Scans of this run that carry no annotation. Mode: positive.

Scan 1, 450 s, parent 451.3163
ProductMz | 113.0881 | 135.1205 | 150.0668 | 151.0713 | 157.1004 | 281.1989 | 324.2361 | 325.2390 | 342.2493 | 343.2632 | 381.3161 | 448.4173 | 449.2872 | 451.3160
int | 64 | 68 | 350 | 90 | 91 | 53 | 278 | 122 | 115 | 118 | 52 | 55 | 96 | 999

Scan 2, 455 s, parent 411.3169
ProductMz | 145.1008 | 159.1174 | 171.1227 | 185.1327 | 198.1140 | 199.1475 | 209.1362 | 211.1460 | 213.1630 | 227.1419 | 229.1593 | 251.1771 | 267.1709 | 409.3182
int | 975 | 660 | 639 | 593 | 901 | 727 | 983 | 975 | 730 | 782 | 877 | 761 | 617 | 999

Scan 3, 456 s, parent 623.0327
ProductMz | 289.9420 | 331.9545 | 351.9591 | 393.9681 | 413.9750 | 415.9727 | 455.9866 | 457.9823 | 475.9911 | 477.9888 | 540.0056 | 541.0078 | 558.0187 | 623.0320
int | 83 | 92 | 92 | 207 | 147 | 156 | 190 | 83 | 235 | 427 | 985 | 108 | 265 | 999

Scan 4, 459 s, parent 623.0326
ProductMz | 289.9453 | 331.9542 | 351.9614 | 393.9705 | 413.9762 | 415.9738 | 455.9861 | 457.9869 | 475.9930 | 477.9892 | 540.0067 | 541.0095 | 558.0168 | 623.0319
int | 64 | 153 | 106 | 217 | 156 | 129 | 233 | 53 | 243 | 355 | 893 | 89 | 316 | 999

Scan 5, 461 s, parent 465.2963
ProductMz | 109.1017 | 150.0651 | 167.0795 | 225.0489 | 338.2222 | 338.2650 | 339.2251 | 356.2309 | 423.2809 | 437.2985 | 438.3018 | 463.2877 | 463.3598 | 465.2953
int | 37 | 35 | 26 | 29 | 67 | 34 | 59 | 41 | 52 | 61 | 25 | 30 | 25 | 999

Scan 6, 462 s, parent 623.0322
ProductMz | 329.9571 | 331.9516 | 351.9584 | 393.9703 | 413.9769 | 415.9717 | 455.9859 | 457.9823 | 475.9938 | 477.9886 | 540.0040 | 541.0079 | 558.0158 | 623.0311
int | 49 | 100 | 73 | 214 | 151 | 134 | 194 | 71 | 240 | 354 | 999 | 116 | 315 | 918

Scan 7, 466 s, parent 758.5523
ProductMz | 138.0924 | 184.0741 | 185.0751 | 252.2323 | 253.2359 | 257.2268 | 290.2453 | 560.4697 | 671.5212 | 672.5312
int | 42 | 999 | 66 | 160 | 37 | 34 | 34 | 34 | 102 | 53

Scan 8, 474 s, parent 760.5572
ProductMz | 138.0925 | 156.1026 | 184.0741 | 257.2266 | 272.2581 | 273.2227 | 274.2520 | 275.2391 | 278.2470 | 290.2503 | 291.2501 | 292.2626 | 308.2597 | 580.4930
int | 316 | 113 | 999 | 204 | 370 | 161 | 167 | 150 | 100 | 221 | 120 | 125 | 149 | 84

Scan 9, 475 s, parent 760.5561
ProductMz | 119.0858 | 138.0915 | 156.1030 | 184.0734 | 185.0760 | 257.2253 | 272.2582 | 273.2235 | 274.2503 | 275.2390 | 278.2499 | 290.2471 | 308.2584 | 580.4946
int | 49 | 187 | 47 | 999 | 73 | 81 | 151 | 48 | 59 | 66 | 45 | 125 | 105 | 53

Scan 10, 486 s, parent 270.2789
ProductMz | 98.0653 | 109.0798 | 119.0892 | 169.0986 | 171.1151 | 180.1046 | 184.1259 | 185.1362 | 195.1183 | 197.1330 | 209.1299 | 211.0816 | 211.1511 | 217.0879
int | 627 | 579 | 592 | 744 | 468 | 455 | 613 | 792 | 999 | 647 | 496 | 682 | 916 | 455

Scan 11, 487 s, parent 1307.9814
ProductMz | 451.3166 | 452.3202 | 453.3232 | 469.3271 | 470.3320 | 879.6452 | 880.6506
int | 999 | 304 | 50 | 213 | 69 | 85 | 53

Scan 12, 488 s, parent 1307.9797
ProductMz | 451.3167 | 452.3198 | 453.3228 | 469.3268 | 470.3311 | 879.6429
int | 999 | 296 | 47 | 213 | 70 | 51

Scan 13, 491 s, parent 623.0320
ProductMz | 331.9543 | 351.9595 | 393.9700 | 413.9759 | 415.9720 | 455.9866 | 457.9818 | 475.9951 | 477.9888 | 540.0063 | 541.0082 | 558.0186 | 620.7086 | 623.0338
int | 87 | 70 | 230 | 122 | 129 | 202 | 57 | 205 | 394 | 947 | 109 | 314 | 66 | 999

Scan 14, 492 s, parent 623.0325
ProductMz | 331.9524 | 351.9611 | 393.9702 | 413.9753 | 415.9718 | 455.9858 | 457.9857 | 475.9947 | 477.9877 | 540.0061 | 541.0071 | 558.0190 | 620.7077 | 623.0312
int | 110 | 80 | 204 | 120 | 143 | 194 | 70 | 214 | 442 | 999 | 88 | 368 | 75 | 921

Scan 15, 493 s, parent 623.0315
ProductMz | 289.9444 | 331.9554 | 351.9597 | 393.9717 | 413.9773 | 415.9720 | 455.9883 | 457.9838 | 475.9943 | 477.9888 | 540.0063 | 541.0096 | 558.0183 | 623.0320
int | 68 | 135 | 89 | 240 | 130 | 147 | 223 | 66 | 214 | 400 | 999 | 114 | 333 | 927

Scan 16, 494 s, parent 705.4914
ProductMz | 207.1011 | 223.1290 | 263.1270 | 335.1470 | 335.2187 | 340.3889 | 423.2323 | 463.2646 | 475.2617 | 487.2663 | 557.3464 | 575.3544 | 617.4059 | 618.4088
int | 293 | 219 | 313 | 182 | 200 | 201 | 232 | 886 | 205 | 999 | 258 | 497 | 490 | 219

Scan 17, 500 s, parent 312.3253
ProductMz | 97.0990 | 98.0615 | 102.0920 | 107.0829 | 172.1644 | 185.1282 | 195.1468 | 197.1014 | 201.1651 | 229.0330 | 229.2059 | 268.2984 | 310.3078 | 312.3230
int | 18 | 13 | 15 | 16 | 15 | 13 | 14 | 14 | 13 | 22 | 16 | 31 | 118 | 999

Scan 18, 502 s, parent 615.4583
ProductMz | 147.1163 | 179.0993 | 195.0983 | 235.1266 | 280.2707 | 293.1288 | 306.1225 | 317.2072 | 333.2055 | 335.2172 | 336.2211 | 339.2488 | 613.4355 | 615.4554
int | 106 | 67 | 200 | 83 | 78 | 62 | 52 | 97 | 74 | 999 | 195 | 94 | 191 | 757

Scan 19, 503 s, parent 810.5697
ProductMz | 201.0353 | 202.0465 | 203.0514 | 313.1201 | 348.2834 | 418.3253 | 432.3391 | 582.3521 | 610.3876 | 611.3896 | 640.3992 | 664.3974 | 665.3981 | 810.5587
int | 892 | 263 | 614 | 251 | 467 | 414 | 259 | 310 | 220 | 279 | 217 | 999 | 407 | 804

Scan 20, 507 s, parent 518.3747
ProductMz | 249.0688 | 305.1294 | 306.1325 | 361.1921 | 362.1948 | 417.2542 | 418.2585 | 473.3176 | 474.3240
int | 76 | 302 | 58 | 999 | 193 | 363 | 95 | 100 | 47

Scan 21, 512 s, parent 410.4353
ProductMz | 352.3932 | 353.3965 | 354.3963 | 394.4384 | 395.4432 | 408.4564 | 410.4342
int | 811 | 209 | 35 | 999 | 167 | 35 | 130

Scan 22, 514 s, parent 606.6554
ProductMz | 149.0929 | 267.2244 | 267.2666 | 269.1928 | 270.3176 | 296.3264 | 297.3204 | 298.2958 | 323.3268 | 352.3965 | 393.3170 | 604.6216 | 604.6589 | 606.6515
int | 21 | 27 | 101 | 22 | 25 | 56 | 22 | 25 | 75 | 59 | 20 | 26 | 62 | 999

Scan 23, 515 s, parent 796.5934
ProductMz | 121.0695 | 184.0744 | 185.0788 | 213.1206 | 247.1262 | 277.2153 | 331.2249 | 338.3354 | 354.4122 | 429.3790 | 575.5083 | 736.5138 | 794.5291 | 796.5999
int | 51 | 999 | 126 | 58 | 73 | 55 | 53 | 53 | 87 | 83 | 71 | 54 | 118 | 474

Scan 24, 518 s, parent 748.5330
ProductMz | 184.0744 | 290.2493 | 313.2697 | 318.2432 | 437.1826 | 439.2224 | 491.3822 | 496.3244 | 525.3603 | 588.3656 | 619.4653 | 635.4628 | 746.8427 | 748.5341
int | 73 | 23 | 21 | 23 | 22 | 19 | 17 | 25 | 39 | 20 | 20 | 28 | 34 | 999

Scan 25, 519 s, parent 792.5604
ProductMz | 152.0815 | 177.0576 | 184.0756 | 186.0785 | 187.0843 | 199.0788 | 391.2971 | 477.2935 | 575.4901 | 623.4845 | 686.4629 | 777.5824 | 790.5155 | 792.5582
int | 34 | 37 | 188 | 45 | 35 | 42 | 40 | 52 | 54 | 51 | 36 | 35 | 36 | 999

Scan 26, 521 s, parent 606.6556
ProductMz | 195.1040 | 247.0092 | 267.2680 | 270.3147 | 282.3074 | 290.2522 | 296.3433 | 323.3354 | 324.3256 | 325.2095 | 340.3925 | 352.3964 | 604.6481 | 606.6556
int | 16 | 15 | 46 | 28 | 31 | 21 | 23 | 73 | 22 | 15 | 30 | 37 | 42 | 999

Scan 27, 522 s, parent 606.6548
ProductMz | 267.2689 | 277.1628 | 280.2654 | 284.3273 | 296.3364 | 323.3266 | 326.3749 | 338.3795 | 356.3850 | 469.3698 | 590.6575 | 603.4720 | 604.6796 | 606.6536
int | 74 | 18 | 15 | 17 | 25 | 73 | 14 | 22 | 15 | 15 | 20 | 25 | 35 | 999

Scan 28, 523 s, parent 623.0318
ProductMz | 289.9461 | 331.9523 | 351.9581 | 393.9698 | 413.9759 | 415.9731 | 455.9854 | 475.9932 | 477.9877 | 540.0063 | 541.0086 | 558.0162 | 620.7065 | 623.0319
int | 78 | 132 | 100 | 246 | 182 | 131 | 199 | 240 | 428 | 958 | 120 | 335 | 132 | 999

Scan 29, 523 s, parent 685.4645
ProductMz | 145.1002 | 147.1129 | 173.1138 | 193.0808 | 195.0977 | 227.1364 | 273.1472 | 275.1970 | 291.1374 | 354.4182 | 405.2185 | 491.3985 | 513.3600 | 685.4662
int | 102 | 77 | 81 | 98 | 188 | 112 | 85 | 82 | 115 | 117 | 220 | 108 | 446 | 999

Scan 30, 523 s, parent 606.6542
ProductMz | 267.2646 | 280.2642 | 284.3268 | 296.3257 | 323.2713 | 323.3264 | 324.3321 | 352.3966 | 469.3631 | 591.6691 | 603.4809 | 604.4843 | 604.6298 | 606.6570
int | 104 | 34 | 31 | 87 | 25 | 76 | 29 | 36 | 21 | 27 | 28 | 65 | 45 | 999

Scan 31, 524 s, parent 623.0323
ProductMz | 331.9514 | 351.9600 | 393.9698 | 413.9745 | 415.9727 | 455.9876 | 457.9841 | 475.9938 | 477.9886 | 540.0062 | 541.0110 | 558.0172 | 620.7072 | 623.0322
int | 133 | 120 | 211 | 186 | 141 | 183 | 86 | 265 | 440 | 986 | 88 | 332 | 156 | 999

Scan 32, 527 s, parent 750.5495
ProductMz | 496.3309 | 750.5497
int | 8 | 999

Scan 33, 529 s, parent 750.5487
ProductMz | 184.0761 | 236.1577 | 295.2351 | 315.2719 | 321.2580 | 490.4132 | 493.2571 | 496.3272 | 588.4958 | 635.4522 | 747.5237 | 747.8519 | 748.4897 | 750.5484
int | 22 | 12 | 10 | 9 | 10 | 9 | 10 | 12 | 10 | 15 | 19 | 11 | 20 | 999

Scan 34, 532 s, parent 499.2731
ProductMz | 128.0332 | 135.1150 | 187.1075 | 203.1380 | 219.1737 | 235.1889 | 259.1424 | 284.3323 | 300.3244 | 377.4189 | 496.5681 | 497.2733 | 497.3842 | 499.2717
int | 37 | 43 | 37 | 43 | 668 | 38 | 30 | 63 | 30 | 34 | 121 | 31 | 38 | 999

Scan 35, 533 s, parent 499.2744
ProductMz | 123.0395 | 123.1033 | 139.1494 | 143.0596 | 181.1073 | 203.1422 | 219.1752 | 220.1765 | 284.3371 | 300.3152 | 496.5590 | 497.3311 | 497.5752 | 499.2767
int | 47 | 48 | 52 | 48 | 53 | 73 | 999 | 62 | 150 | 51 | 152 | 49 | 62 | 418

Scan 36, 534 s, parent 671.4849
ProductMz | 209.1136 | 303.1562 | 335.2172 | 337.2718 | 391.2464 | 418.2707 | 431.2753 | 445.2920 | 487.3370 | 542.3895 | 543.3941 | 583.3957 | 584.3986 | 671.4871
int | 255 | 164 | 216 | 166 | 172 | 238 | 671 | 181 | 174 | 482 | 182 | 999 | 405 | 260

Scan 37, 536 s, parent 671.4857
ProductMz | 207.0983 | 263.1248 | 335.1496 | 543.3654 | 544.3689 | 545.3748 | 671.4822
int | 109 | 97 | 37 | 999 | 313 | 59 | 33

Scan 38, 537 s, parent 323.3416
ProductMz | 108.0806 | 159.0626 | 165.0479 | 191.0849 | 229.2361 | 280.2983 | 306.2749 | 321.3347 | 323.3395
int | 53 | 60 | 59 | 54 | 60 | 54 | 51 | 103 | 999

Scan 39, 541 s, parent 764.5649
ProductMz | 142.0306 | 184.0758 | 236.1493 | 303.2215 | 367.2827 | 474.3813 | 496.3207 | 512.3527 | 577.5220 | 584.4942 | 597.4334 | 734.5823 | 750.5743 | 764.5651
int | 10 | 23 | 21 | 11 | 13 | 32 | 12 | 10 | 21 | 11 | 11 | 21 | 13 | 999

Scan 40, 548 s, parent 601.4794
ProductMz | 124.0918 | 191.1448 | 280.2639 | 303.2322 | 317.2068 | 319.2239 | 320.2259 | 321.2386 | 322.2416 | 323.2502 | 598.4437 | 599.4546 | 599.4845 | 601.4793
int | 12 | 10 | 9 | 14 | 11 | 90 | 40 | 200 | 72 | 10 | 20 | 27 | 30 | 999

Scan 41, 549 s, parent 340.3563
ProductMz | 338.3398 | 340.3557
int | 124 | 999

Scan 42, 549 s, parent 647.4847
ProductMz | 198.0506 | 209.1131 | 211.0592 | 303.1543 | 313.2754 | 335.2480 | 407.2745 | 408.2782 | 463.3412 | 518.3909 | 519.3939 | 559.3976 | 560.3939 | 647.4829
int | 156 | 210 | 338 | 213 | 168 | 254 | 545 | 194 | 308 | 448 | 190 | 999 | 389 | 240

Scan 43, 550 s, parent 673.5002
ProductMz | 209.1133 | 211.0560 | 267.1190 | 303.1585 | 335.2223 | 339.2870 | 391.2423 | 420.2850 | 433.2908 | 544.4100 | 585.4116 | 586.4121 | 655.4821 | 673.5009
int | 179 | 214 | 187 | 155 | 144 | 175 | 146 | 156 | 509 | 453 | 999 | 307 | 178 | 235

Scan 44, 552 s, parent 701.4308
ProductMz | 149.1304 | 154.1138 | 173.1147 | 213.0837 | 266.2870 | 339.3045 | 441.2068 | 489.3534 | 540.5475 | 681.4704 | 698.5622 | 699.4214 | 699.4807 | 701.4301
int | 6 | 6 | 9 | 6 | 6 | 6 | 6 | 6 | 6 | 6 | 8 | 6 | 9 | 999

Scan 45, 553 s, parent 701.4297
ProductMz | 120.9673 | 125.1317 | 133.0626 | 135.1218 | 175.1451 | 213.1672 | 223.0674 | 265.2521 | 309.1705 | 339.2926 | 578.5163 | 600.5075 | 603.5294 | 701.4313
int | 43 | 29 | 29 | 39 | 46 | 33 | 31 | 34 | 34 | 49 | 29 | 37 | 49 | 999

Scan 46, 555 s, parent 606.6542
ProductMz | 267.2643 | 268.3008 | 284.3353 | 296.3286 | 300.3292 | 323.3322 | 326.3793 | 338.3748 | 340.3894 | 352.3861 | 591.6575 | 604.6362 | 604.6671 | 606.6539
int | 58 | 23 | 41 | 61 | 26 | 63 | 19 | 22 | 29 | 22 | 17 | 44 | 47 | 999

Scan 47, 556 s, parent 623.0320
ProductMz | 289.9405 | 331.9501 | 351.9625 | 393.9650 | 413.9711 | 415.9675 | 455.9796 | 475.9896 | 477.9834 | 540.0031 | 541.0156 | 558.0151 | 620.7030 | 623.0354
int | 95 | 157 | 123 | 243 | 157 | 201 | 193 | 305 | 446 | 999 | 120 | 387 | 418 | 824

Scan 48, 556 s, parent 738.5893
ProductMz | 247.2392 | 259.2466 | 276.2675 | 277.2726 | 294.2735 | 300.2852 | 301.2940 | 366.3464 | 396.3526 | 474.3844 | 558.5227 | 647.4178 | 648.4274 | 649.4265
int | 83 | 168 | 999 | 206 | 107 | 341 | 81 | 78 | 92 | 99 | 133 | 719 | 394 | 90

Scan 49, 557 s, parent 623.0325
ProductMz | 268.2987 | 331.9536 | 351.9595 | 393.9688 | 413.9785 | 415.9733 | 455.9891 | 475.9945 | 477.9876 | 540.0049 | 541.0060 | 558.0156 | 620.7065 | 623.0316
int | 90 | 113 | 118 | 218 | 128 | 188 | 184 | 227 | 412 | 999 | 101 | 290 | 328 | 894

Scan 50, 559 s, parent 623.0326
ProductMz | 268.2973 | 289.9435 | 331.9521 | 393.9697 | 413.9766 | 415.9719 | 455.9902 | 475.9928 | 477.9886 | 540.0046 | 541.0140 | 558.0178 | 620.7038 | 623.0308
int | 259 | 90 | 109 | 234 | 171 | 166 | 186 | 218 | 431 | 999 | 119 | 256 | 361 | 786

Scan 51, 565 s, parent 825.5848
ProductMz | 195.0988 | 335.2205 | 513.3571 | 572.3696 | 585.3788 | 586.3879 | 599.3853 | 653.4764 | 696.4982 | 697.4954 | 737.5010 | 738.4955 | 807.5840 | 825.5892
int | 442 | 277 | 370 | 400 | 507 | 225 | 205 | 206 | 590 | 334 | 999 | 417 | 364 | 762

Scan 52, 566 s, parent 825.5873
ProductMz | 195.1012 | 313.2741 | 335.2214 | 337.2712 | 545.3447 | 599.4158 | 685.4651 | 696.4998 | 697.4609 | 698.4681 | 699.4624 | 737.4991 | 738.4916 | 825.5848
int | 116 | 175 | 134 | 126 | 168 | 108 | 166 | 138 | 999 | 216 | 119 | 256 | 173 | 435

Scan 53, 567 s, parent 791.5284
ProductMz | 109.1040 | 184.0733 | 199.0201 | 359.2506 | 483.2879 | 511.2890 | 512.2832 | 535.2813 | 536.2924 | 615.4955 | 616.5101 | 657.5032 | 789.5297 | 791.5283
int | 27 | 28 | 28 | 27 | 41 | 149 | 37 | 241 | 74 | 94 | 22 | 38 | 16 | 999

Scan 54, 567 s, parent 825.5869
ProductMz | 195.1012 | 313.2776 | 337.2744 | 417.2235 | 418.2280 | 419.2382 | 513.3503 | 526.3536 | 697.4648 | 698.4763 | 699.4839 | 808.5745 | 823.5632 | 825.5977
int | 78 | 60 | 74 | 129 | 52 | 89 | 109 | 62 | 999 | 201 | 150 | 52 | 104 | 164

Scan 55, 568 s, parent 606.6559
ProductMz | 267.2686 | 282.3093 | 284.3313 | 296.3257 | 323.3347 | 324.3353 | 340.3911 | 352.3966 | 495.2697 | 590.6595 | 603.4956 | 604.4993 | 604.6766 | 606.6548
int | 67 | 18 | 36 | 36 | 26 | 22 | 29 | 18 | 22 | 31 | 35 | 41 | 35 | 999

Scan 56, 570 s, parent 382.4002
ProductMz | 111.1107 | 254.2850 | 268.3057 | 282.3172 | 283.3172 | 312.3259 | 322.3435 | 326.3803 | 338.3867 | 340.3568 | 340.3925 | 341.3585 | 341.3980 | 380.4229
int | 59 | 56 | 55 | 999 | 274 | 124 | 157 | 46 | 44 | 474 | 467 | 133 | 146 | 607

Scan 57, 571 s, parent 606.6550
ProductMz | 284.3303 | 296.3316 | 323.1956 | 323.3331 | 324.1974 | 325.2079 | 326.2157 | 328.3577 | 352.3887 | 590.6586 | 604.5264 | 604.6256 | 604.6722 | 606.6536
int | 39 | 69 | 82 | 45 | 35 | 104 | 40 | 32 | 77 | 28 | 28 | 34 | 42 | 999

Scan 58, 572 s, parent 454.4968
ProductMz | 282.3138 | 300.3248 | 301.3271 | 356.3913
int | 120 | 999 | 221 | 34

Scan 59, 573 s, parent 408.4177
ProductMz | 138.1297 | 139.1399 | 156.1369 | 158.1900 | 234.1123 | 270.2781 | 282.3187 | 284.3337 | 324.3548 | 326.3358 | 352.3389 | 352.3916 | 406.4005 | 408.4214
int | 159 | 116 | 248 | 102 | 81 | 80 | 130 | 103 | 99 | 102 | 117 | 136 | 84 | 999

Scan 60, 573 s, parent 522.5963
ProductMz | 153.0208 | 268.3037 | 270.3135 | 284.3291 | 296.3316 | 310.3465 | 328.3605 | 340.3898 | 457.3627 | 481.2802 | 506.5668 | 520.4607 | 520.5677 | 522.5919
int | 37 | 30 | 79 | 31 | 99 | 34 | 43 | 24 | 80 | 25 | 38 | 40 | 107 | 999

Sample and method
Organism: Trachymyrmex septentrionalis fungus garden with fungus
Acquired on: maXis
Method: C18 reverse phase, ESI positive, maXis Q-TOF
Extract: dichloromethane-methanol 2:1
Material: fungus garden
Strain: JKS1884
Study: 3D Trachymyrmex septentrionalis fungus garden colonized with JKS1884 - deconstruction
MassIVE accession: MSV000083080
